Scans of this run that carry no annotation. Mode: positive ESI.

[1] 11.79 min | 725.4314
95.084/8
123.116/7
176.994/11
195.001/8
198.974/18
237.217/7
299.257/13
311.255/7
498.235/7
533.450/5
535.471/100
536.474/43
537.475/11
584.479/5
725.430/30

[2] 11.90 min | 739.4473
176.991/8
198.975/100
199.977/6
216.985/14
287.191/7
288.208/5
423.183/14
475.237/15
497.217/6
665.402/5
739.446/96

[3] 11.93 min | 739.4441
176.989/6
184.075/6
198.972/94
216.984/12
287.194/9
288.196/4
299.258/8
401.202/5
423.179/9
475.234/10
476.233/6
497.223/16
665.414/5
739.444/100

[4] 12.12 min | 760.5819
124.998/4
184.073/100
185.076/11
760.583/32

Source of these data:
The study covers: Pseudomonas, Stenotrophomonas, Achromobacter
Acquired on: maXis
Health: cystic fibrosis lung isolate
Material: bacterial culture
Data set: MicrobialIsolates CFlungs
MassIVE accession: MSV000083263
